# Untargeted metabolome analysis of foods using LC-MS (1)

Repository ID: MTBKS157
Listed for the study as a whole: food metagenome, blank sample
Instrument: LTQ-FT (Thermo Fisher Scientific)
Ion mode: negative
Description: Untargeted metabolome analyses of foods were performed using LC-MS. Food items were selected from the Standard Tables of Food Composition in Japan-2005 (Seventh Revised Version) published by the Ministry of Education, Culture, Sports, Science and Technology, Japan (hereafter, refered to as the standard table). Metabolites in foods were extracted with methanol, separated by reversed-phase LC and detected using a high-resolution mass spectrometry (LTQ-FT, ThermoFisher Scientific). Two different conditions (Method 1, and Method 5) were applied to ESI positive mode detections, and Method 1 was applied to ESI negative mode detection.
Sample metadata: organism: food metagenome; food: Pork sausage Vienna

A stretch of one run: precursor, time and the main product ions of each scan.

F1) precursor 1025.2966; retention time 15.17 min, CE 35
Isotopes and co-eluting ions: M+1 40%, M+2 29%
strong (>30%): 666.0381 828.2194 990.1849
medium (5-30%): 502.8232 504.0540 546.1979 586.4736 588.2139 606.0202 664.8585 707.2181 708.3223 768.2218 827.2069 870.4038 912.0911 989.0583
weak (<5%): 425.0776 444.1385

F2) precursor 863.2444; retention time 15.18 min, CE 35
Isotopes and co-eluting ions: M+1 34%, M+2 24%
strong (>30%): 827.2269
medium (5-30%): 383.2038 485.2722 545.3304 587.1943 605.0493 665.1038 707.3388 749.1476

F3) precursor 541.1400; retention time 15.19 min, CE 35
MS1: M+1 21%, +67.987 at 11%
strong (>30%): 503.1879 504.2233
medium (5-30%): 160.9278 162.0563 179.0923 221.1297 262.9079 280.8671 340.9554 342.1076 383.1495 384.2350 425.0571 426.0624 427.1606 442.9768 444.0073 505.2620

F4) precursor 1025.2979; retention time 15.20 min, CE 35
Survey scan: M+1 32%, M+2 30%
strong (>30%): 665.1215 826.9775 989.1046 991.0557
medium (5-30%): 341.0316 503.0276 545.2684 667.2069 707.3069 768.8536 804.9329 809.3431 828.6077 829.3252 910.9521 913.3734 971.3174
weak (<5%): 485.5528 587.2021 871.1406 929.1440

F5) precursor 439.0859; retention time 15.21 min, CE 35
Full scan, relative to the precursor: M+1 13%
strong (>30%): 160.9438 178.9311 326.9802 328.2238 341.1492 365.0266 402.9498 420.9545
medium (5-30%): 220.9947 259.0459 262.9827 276.8900 304.7807 313.0050 347.1199 349.1567 370.7607 379.1156 392.9555 395.1501 401.0364 409.4807

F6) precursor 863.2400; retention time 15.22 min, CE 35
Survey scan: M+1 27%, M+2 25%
strong (>30%): 827.2090
medium (5-30%): 383.2602 485.1867 503.0406 545.2786 587.2527 605.1098 665.1207 707.3421 749.1385

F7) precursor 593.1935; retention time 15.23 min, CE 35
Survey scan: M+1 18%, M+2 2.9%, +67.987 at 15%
strong (>30%): 503.1625
medium (5-30%): 280.9076 341.0967 424.9896 443.0121

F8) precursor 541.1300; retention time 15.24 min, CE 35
strong (>30%): 425.1191 503.2366 504.2514
medium (5-30%): 161.0491 178.9772 340.9968 342.0259 383.1738 426.2104 442.9275 443.9945 505.1354
weak (<5%): 221.1554 280.9821 384.3234 429.1467

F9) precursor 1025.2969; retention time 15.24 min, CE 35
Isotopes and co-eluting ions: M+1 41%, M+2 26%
strong (>30%): 828.0983 990.1752
medium (5-30%): 341.1344 545.0986 587.1935 588.4044 606.1796 664.9572 666.0968 708.3617 827.0404 870.1718
weak (<5%): 486.1048 504.1068 750.2304 912.3219

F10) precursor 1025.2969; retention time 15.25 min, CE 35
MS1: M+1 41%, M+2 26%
strong (>30%): 827.0603 989.1158
medium (5-30%): 442.9538 604.9880 665.1535 666.0146 707.5071 749.0892 767.3010 829.0204 911.3624 912.3969 990.1854 991.2886
weak (<5%): 340.9628 828.0934

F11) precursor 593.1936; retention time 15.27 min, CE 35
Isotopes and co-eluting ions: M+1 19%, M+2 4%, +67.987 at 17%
strong (>30%): 503.2900
medium (5-30%): 280.9124 340.9081 425.1038 442.9703 502.4740 557.0418

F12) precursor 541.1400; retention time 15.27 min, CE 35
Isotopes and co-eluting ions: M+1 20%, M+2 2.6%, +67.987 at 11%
strong (>30%): 503.2156 504.2545
medium (5-30%): 160.9479 178.9370 280.9258 340.9335 383.1023 384.1432 425.0547 426.0319 442.8083 505.3221
weak (<5%): 221.1371 342.1597 443.9261

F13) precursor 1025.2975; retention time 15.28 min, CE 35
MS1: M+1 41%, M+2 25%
strong (>30%): 828.1202 990.1439
medium (5-30%): 503.0089 665.0605 666.1543 708.0754 750.1663 767.7790 768.4194 827.1301 870.4117 912.3861
weak (<5%): 503.8973

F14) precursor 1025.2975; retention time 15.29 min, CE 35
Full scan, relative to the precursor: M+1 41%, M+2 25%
strong (>30%): 665.0620 826.9966 989.0812 991.1798
medium (5-30%): 502.9469 545.2864 587.0465 604.6698 667.2825 707.4136 708.5475 767.1337 828.2172 829.1455 865.2427 869.3220 912.2686 989.9202
weak (<5%): 382.9225 911.0137 933.6195 980.7600

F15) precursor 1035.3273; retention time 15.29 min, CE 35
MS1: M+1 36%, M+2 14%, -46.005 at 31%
strong (>30%): 531.0058 873.0317 884.2064
medium (5-30%): 1015.2762

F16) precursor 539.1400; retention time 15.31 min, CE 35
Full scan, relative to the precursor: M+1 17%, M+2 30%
strong (>30%): 503.2877
medium (5-30%): 160.9678 178.9451 280.9265 340.9612 383.2272 425.1594 443.0935
weak (<5%): 221.1335

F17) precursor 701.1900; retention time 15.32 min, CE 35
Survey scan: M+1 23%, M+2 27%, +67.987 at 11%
strong (>30%): 545.2953 587.2021 665.2418
medium (5-30%): 341.0598 383.2436 425.2094 443.1065 503.0864 605.0229

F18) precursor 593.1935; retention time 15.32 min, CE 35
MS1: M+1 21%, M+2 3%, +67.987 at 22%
strong (>30%): 503.2072
medium (5-30%): 178.9287 340.9393 425.0654 442.8775 502.5848 557.0701
weak (<5%): 280.9106

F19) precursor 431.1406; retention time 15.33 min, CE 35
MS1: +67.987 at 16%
strong (>30%): 341.2037
medium (5-30%): 161.0410
weak (<5%): 178.8805 280.9148

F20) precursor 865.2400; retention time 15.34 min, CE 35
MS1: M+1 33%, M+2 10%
strong (>30%): 485.1937 827.2719 829.2951
medium (5-30%): 383.2634 486.1346 504.1650 545.3949 587.1555 604.9379 664.9542 666.0775 707.2918 708.1873 749.1069 750.2284 828.2372
weak (<5%): 442.9161 487.2465 502.8812 667.0712 751.0734

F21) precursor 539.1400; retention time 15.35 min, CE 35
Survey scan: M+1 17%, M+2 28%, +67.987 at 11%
strong (>30%): 424.9800 503.2824
medium (5-30%): 161.0124 178.9499 221.1010 280.9136 341.0040 383.2605 442.9894

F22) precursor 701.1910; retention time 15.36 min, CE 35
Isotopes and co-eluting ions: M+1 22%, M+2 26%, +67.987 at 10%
strong (>30%): 587.2569 665.3054
medium (5-30%): 341.1935 383.2155 425.1082 443.0015 502.9678 545.3312 605.0203

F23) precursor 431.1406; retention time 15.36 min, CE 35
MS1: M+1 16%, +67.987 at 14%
strong (>30%): 341.1468
medium (5-30%): 161.0383 179.0782
weak (<5%): 280.9293

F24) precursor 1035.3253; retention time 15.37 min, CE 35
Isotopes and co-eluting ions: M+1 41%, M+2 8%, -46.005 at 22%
strong (>30%): 657.0055 999.2716 1016.2954
medium (5-30%): 648.1693 827.4642 892.8667 912.7283 962.7584 1017.5188

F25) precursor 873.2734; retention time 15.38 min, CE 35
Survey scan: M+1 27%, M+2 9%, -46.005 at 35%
strong (>30%): 663.1777
medium (5-30%): 311.7557 351.2001 369.1267 405.3663 574.9462 611.0689 662.1843 698.9816 706.6299 729.4504 782.2513 783.1710 826.9064 852.3478 855.2662

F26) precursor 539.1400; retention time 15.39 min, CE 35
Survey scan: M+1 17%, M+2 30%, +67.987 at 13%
strong (>30%): 425.1137 503.2800
medium (5-30%): 161.0130 179.0132 221.0095 262.9354 280.9498 341.0156 383.1649 443.0058

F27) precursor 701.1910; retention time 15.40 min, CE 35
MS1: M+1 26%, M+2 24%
strong (>30%): 545.2988 587.2470 665.2126
medium (5-30%): 340.9717 383.1225 425.0258 442.9401 503.0734 605.2092

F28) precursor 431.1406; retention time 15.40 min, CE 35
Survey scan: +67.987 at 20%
strong (>30%): 341.1332
medium (5-30%): 160.9990 179.0460
weak (<5%): 280.9146

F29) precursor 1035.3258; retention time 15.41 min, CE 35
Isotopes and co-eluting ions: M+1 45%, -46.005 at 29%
strong (>30%): 368.7720 655.0034 860.6471 869.6790 976.7690
medium (5-30%): 954.9902

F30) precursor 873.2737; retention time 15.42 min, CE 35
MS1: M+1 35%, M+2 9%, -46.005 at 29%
strong (>30%): 369.1070 501.0106 529.8345 785.1153 792.4495 855.2642 856.1814
medium (5-30%): 485.3020 494.9473 632.3736 663.2474 664.7749 681.0579 722.9245 725.3585 782.2186 782.9219 799.0646 812.5549 827.5447 836.7726 853.3416

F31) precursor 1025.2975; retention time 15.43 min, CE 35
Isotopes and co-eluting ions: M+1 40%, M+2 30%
strong (>30%): 827.0839 989.2546
medium (5-30%): 503.2675 605.0515 665.1553 707.3106 749.0118
weak (<5%): 767.2975

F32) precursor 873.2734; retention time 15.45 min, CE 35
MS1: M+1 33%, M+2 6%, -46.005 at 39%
strong (>30%): 368.9839 663.1167 711.2046 744.5002 776.0425 783.0328 834.9056
medium (5-30%): 332.8509 500.1420 531.1363 620.9136 664.8917 747.5938 753.2016 760.3353 775.0634 804.3441 854.3260 855.3870

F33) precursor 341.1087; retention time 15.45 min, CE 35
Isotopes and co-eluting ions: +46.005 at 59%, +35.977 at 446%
strong (>30%): 179.0203
medium (5-30%): 100.9505 112.9419 118.9250 130.9559 142.9696 160.9946 224.9866 228.9741 250.9971 273.0212 282.9652 304.9258 323.1189

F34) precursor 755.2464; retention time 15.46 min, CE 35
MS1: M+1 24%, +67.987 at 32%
strong (>30%): 665.3262
medium (5-30%): 413.0134 502.9808 545.3873 624.6495 664.6693 719.1573
weak (<5%): 341.1050

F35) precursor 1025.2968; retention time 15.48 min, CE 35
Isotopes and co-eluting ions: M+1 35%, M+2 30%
strong (>30%): 989.3293
medium (5-30%): 665.1198 707.2761 827.1101 869.2231
weak (<5%): 749.1288 911.1515

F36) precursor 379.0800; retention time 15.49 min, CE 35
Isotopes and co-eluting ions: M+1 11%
strong (>30%): 161.0168 341.1077
medium (5-30%): 178.9942 217.0708 262.8931 267.0667 280.8373 289.0008 342.1304 343.2010

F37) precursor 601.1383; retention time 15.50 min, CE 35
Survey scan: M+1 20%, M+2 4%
strong (>30%): 259.0833 341.1939 383.2626 425.1478 439.1915 503.3038 583.2539
medium (5-30%): 178.8823 221.1136 260.2079 262.7595 280.8323 323.1437 435.3157 510.7169 528.3463 541.2543 554.3781 557.2964 562.9119 564.8008 570.3234

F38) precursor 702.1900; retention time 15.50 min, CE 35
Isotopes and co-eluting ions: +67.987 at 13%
strong (>30%): 665.2178 666.3182
medium (5-30%): 340.9918 383.3439 424.9952 442.9985 502.9612 545.2603 546.1780 587.1800 588.1713 604.9938 606.1689
weak (<5%): 280.7697 504.0545

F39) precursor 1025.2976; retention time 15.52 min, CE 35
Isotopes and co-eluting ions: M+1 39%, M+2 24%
strong (>30%): 989.3479
medium (5-30%): 665.1083 707.3487 827.2104
weak (<5%): 503.0885 911.0905

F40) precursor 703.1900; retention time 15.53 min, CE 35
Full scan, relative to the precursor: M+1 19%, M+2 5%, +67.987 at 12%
strong (>30%): 545.2198 665.1954 666.3139 667.3183
medium (5-30%): 340.9222 383.2128 425.0305 442.4108 443.0606 443.9721 502.9245 503.9794 546.3490 587.1298 588.2117 589.0742 604.9816 606.1497

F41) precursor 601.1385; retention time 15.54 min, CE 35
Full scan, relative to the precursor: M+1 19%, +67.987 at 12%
strong (>30%): 221.1171 259.0687 340.9374 383.2649 425.0334 439.2416 503.2258 583.2723
medium (5-30%): 178.9865 263.1349 412.7057 465.1199 489.0671 495.7102 514.5902 541.2767 554.8494 565.0230 565.9611
weak (<5%): 270.0217 323.0323 462.2977

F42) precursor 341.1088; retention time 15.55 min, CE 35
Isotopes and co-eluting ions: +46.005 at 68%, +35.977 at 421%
strong (>30%): 178.9965
medium (5-30%): 112.9552 118.9475 130.9003 142.9555 161.0942 225.1122 229.1448 251.0356 273.0208 280.8563 283.0851 294.8970 305.0983
weak (<5%): 100.9031 124.8351 213.0737

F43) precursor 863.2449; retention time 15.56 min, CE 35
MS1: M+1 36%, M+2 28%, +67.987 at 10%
strong (>30%): 827.2665
medium (5-30%): 485.2344 587.3358 605.1053 665.0167 707.3303 749.2042
weak (<5%): 383.1879 545.2909

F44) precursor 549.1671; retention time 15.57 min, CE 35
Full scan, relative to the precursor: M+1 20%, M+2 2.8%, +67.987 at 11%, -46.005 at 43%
strong (>30%): 503.1797
medium (5-30%): 340.9677 442.8644 502.5085
weak (<5%): 425.0663

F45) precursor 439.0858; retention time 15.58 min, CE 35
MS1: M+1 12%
strong (>30%): 161.0333 178.9057 259.1454 277.0286 341.1077 421.1483
medium (5-30%): 220.9886 226.0852 262.9031 281.0226 306.2380 307.0900 323.2691 327.0497 328.1128 348.9794 361.3748 366.9579 379.2067 392.9213 394.9297 403.0473

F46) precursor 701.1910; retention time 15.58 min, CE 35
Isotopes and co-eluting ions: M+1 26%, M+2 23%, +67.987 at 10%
strong (>30%): 545.2278 587.1140 665.2120 666.2706
medium (5-30%): 340.8327 341.9335 383.1874 425.1463 426.1638 443.0402 444.1405 502.9567 504.0493 546.4473 547.2885 588.1611 589.3401 604.9985 606.0231 667.2285

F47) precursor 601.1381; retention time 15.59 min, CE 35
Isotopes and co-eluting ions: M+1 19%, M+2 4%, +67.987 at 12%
strong (>30%): 258.9209 340.8766 383.2529 425.0458 439.2192 503.2095 583.1296
medium (5-30%): 178.9992 201.0879 220.9860 262.9891 280.9673 288.7197 387.1404 442.9816 472.4553 510.2831 516.8652 541.3033 565.0068 565.8316 570.7186

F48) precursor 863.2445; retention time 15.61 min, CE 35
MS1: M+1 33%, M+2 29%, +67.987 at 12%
strong (>30%): 827.2322
medium (5-30%): 383.2383 485.2619 604.9860 665.1083 707.2930 749.0291

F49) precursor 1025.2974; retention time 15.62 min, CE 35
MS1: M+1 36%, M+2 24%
strong (>30%): 989.3033 990.2131 991.3247
medium (5-30%): 503.0145 664.9655 707.3467 827.1489 911.1627
weak (<5%): 647.1515 666.1516 749.4205 869.3790

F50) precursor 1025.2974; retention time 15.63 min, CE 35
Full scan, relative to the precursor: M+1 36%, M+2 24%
strong (>30%): 990.3314
medium (5-30%): 665.4335 827.0988 828.1621 870.1682
weak (<5%): 587.1726

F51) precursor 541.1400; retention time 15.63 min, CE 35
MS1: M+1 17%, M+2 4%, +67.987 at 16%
strong (>30%): 425.0344 503.2346 504.2224
medium (5-30%): 161.0943 162.0754 178.9298 221.1043 280.9503 341.0551 342.0945 383.1757 384.0411 426.0509 443.1848 444.0897 505.1993
weak (<5%): 262.8931 281.9513 442.4870

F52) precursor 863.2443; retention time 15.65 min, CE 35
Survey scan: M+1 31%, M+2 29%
strong (>30%): 827.2821
medium (5-30%): 485.2531 605.0495 665.0562 707.3253 749.1796
weak (<5%): 383.2566 587.2660

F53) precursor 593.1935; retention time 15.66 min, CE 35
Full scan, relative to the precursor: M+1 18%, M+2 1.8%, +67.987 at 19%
strong (>30%): 503.1464
medium (5-30%): 179.0344 340.9785 425.1297 442.9245

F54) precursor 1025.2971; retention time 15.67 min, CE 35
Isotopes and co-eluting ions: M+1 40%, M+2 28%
strong (>30%): 989.3210 991.1478
medium (5-30%): 485.2072 665.0227 749.1188 827.1479 829.0955 911.2080
weak (<5%): 707.4653 828.1807

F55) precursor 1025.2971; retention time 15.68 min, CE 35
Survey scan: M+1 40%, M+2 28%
strong (>30%): 989.7654 990.3693
medium (5-30%): 587.5660 664.9541 666.1183 768.1387 827.3068 828.1298
weak (<5%): 647.4709 870.2738 912.3091

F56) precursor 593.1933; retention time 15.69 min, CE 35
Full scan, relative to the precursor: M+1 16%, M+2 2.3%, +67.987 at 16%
strong (>30%): 503.1690
medium (5-30%): 341.0471 383.1280 425.1019 442.9687

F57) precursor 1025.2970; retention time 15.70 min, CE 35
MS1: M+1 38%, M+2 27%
strong (>30%): 989.3369 991.1235
medium (5-30%): 485.3593 665.1888 827.0674 869.4447
weak (<5%): 605.0765

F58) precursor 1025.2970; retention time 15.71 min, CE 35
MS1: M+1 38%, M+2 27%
strong (>30%): 990.3184
medium (5-30%): 666.1396 828.2634 912.3326
weak (<5%): 664.9230

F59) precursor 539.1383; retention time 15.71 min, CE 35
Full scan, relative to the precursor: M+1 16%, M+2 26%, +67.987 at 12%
strong (>30%): 503.1713 504.2388
medium (5-30%): 160.9828 179.0458 221.0869 281.0044 340.9501 342.0592 383.1438 425.0484 426.1263 443.0668 505.2297
weak (<5%): 162.1030 281.9607 427.1309

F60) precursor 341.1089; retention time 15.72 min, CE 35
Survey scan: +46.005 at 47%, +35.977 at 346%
strong (>30%): 178.9374
medium (5-30%): 112.9388 118.9740 142.9921 160.9888 225.1407 281.1555 283.0836 305.1325
weak (<5%): 148.9712 294.6782 323.0128
